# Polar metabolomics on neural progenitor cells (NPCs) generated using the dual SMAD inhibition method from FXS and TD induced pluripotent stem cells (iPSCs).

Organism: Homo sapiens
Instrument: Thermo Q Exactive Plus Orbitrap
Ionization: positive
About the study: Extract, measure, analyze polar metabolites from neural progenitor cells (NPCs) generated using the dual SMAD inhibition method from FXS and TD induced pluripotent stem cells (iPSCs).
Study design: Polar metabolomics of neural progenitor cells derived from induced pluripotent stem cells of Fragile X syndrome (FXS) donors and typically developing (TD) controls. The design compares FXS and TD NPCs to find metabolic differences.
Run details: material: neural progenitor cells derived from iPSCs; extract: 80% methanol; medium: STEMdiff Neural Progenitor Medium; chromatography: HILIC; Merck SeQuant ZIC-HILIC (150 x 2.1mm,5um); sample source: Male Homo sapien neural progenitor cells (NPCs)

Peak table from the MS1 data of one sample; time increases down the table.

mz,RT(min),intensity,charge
109.076,6.68,6.2e5,-
138.053,6.68,5.3e5,-
155.154,6.68,1.7e5,-
116.375,6.68,1.6e5,-
208.100,6.68,1.5e5,-
150.103,6.68,1.3e5,-
188.093,6.68,1.1e5,-
213.160,6.68,1.0e5,-
94.066,6.68,8.8e4,-
327.158,6.70,3.8e5,-
115.466,6.70,3.7e5,-
84.081,6.70,2.6e5,-
200.027,6.70,2.1e5,-
203.223,6.70,1.7e5,-
211.105,6.70,1.5e5,-
124.041,6.70,1.2e5,-
261.120,6.70,1.1e5,-
145.134,6.70,1.0e5,-
160.116,6.70,1.0e5,-
116.110,6.73,4.9e5,-
137.082,6.73,3.2e5,-
116.682,6.73,2.9e5,-
142.948,6.73,1.9e5,-
434.177,6.73,1.5e5,-
161.038,6.73,1.1e5,-
206.067,6.73,1.1e5,-
180.102,6.73,1.0e5,-
122.072,6.75,4.8e5,-
116.032,6.75,2.2e5,-
151.097,6.75,2.0e5,-
116.054,6.75,1.6e5,-
149.071,6.75,1.0e5,-
284.163,6.75,9.9e4,-
99.075,6.75,9.5e4,-
214.253,6.75,7.8e4,-
211.133,6.75,7.2e4,-
360.140,6.75,7.1e4,-
241.154,6.77,2.6e5,-
121.065,6.77,1.2e5,-
153.077,6.77,1.0e5,-
76.076,6.77,9.4e4,-
193.108,6.77,8.2e4,-
220.925,6.77,7.7e4,-
90.092,6.80,6.0e5,-
91.055,6.80,4.5e5,-
118.065,6.80,2.2e5,-
220.133,6.80,1.8e5,-
147.113,6.80,9.6e4,-
242.019,6.80,9.5e4,-
157.170,6.80,8.8e4,-
285.069,6.80,8.6e4,-
108.081,6.80,6.3e4,-
95.050,6.82,2.8e5,-
178.107,6.82,1.4e5,-
286.103,6.82,9.8e4,-
102.067,6.82,9.1e4,-
191.093,6.82,8.4e4,-
168.113,6.82,7.0e4,-
143.118,6.82,7.0e4,-
198.113,6.82,6.6e4,-
155.107,6.82,6.4e4,-
111.067,6.82,5.0e4,-
163.112,6.84,3.5e5,-
206.102,6.84,1.5e5,-
288.203,6.84,1.2e5,-
82.014,6.84,9.7e4,-
162.998,6.84,9.2e4,-
183.078,6.84,8.4e4,-
223.108,6.84,8.0e4,-
408.272,6.84,7.7e4,-
178.098,6.84,7.1e4,-
560.471,6.84,6.9e4,-
209.069,6.84,6.2e4,-
181.108,6.84,5.2e4,-
193.095,6.87,1.7e5,-
167.093,6.87,1.2e5,-
94.066,6.87,7.6e4,-
532.439,6.87,7.4e4,-
200.201,6.87,6.8e4,-
145.097,6.89,1.9e5,-
153.139,6.89,1.5e5,-
248.027,6.89,1.4e5,-
170.092,6.89,1.3e5,-
128.082,6.89,9.1e4,-
96.056,6.89,8.0e4,-
97.992,6.91,1.6e5,-
391.284,6.91,1.0e5,-
400.244,6.91,5.6e4,-
105.045,6.91,4.9e4,-
229.155,6.94,1.4e5,-
122.007,6.94,9.8e4,-
134.081,6.94,8.8e4,-
544.457,6.94,6.9e4,-
382.877,6.94,6.3e4,-
224.059,6.96,4.6e5,-
218.113,6.96,8.9e4,-
186.944,6.96,8.2e4,-
161.082,6.96,6.2e4,-
300.159,6.96,5.9e4,-
159.100,6.96,5.8e4,-
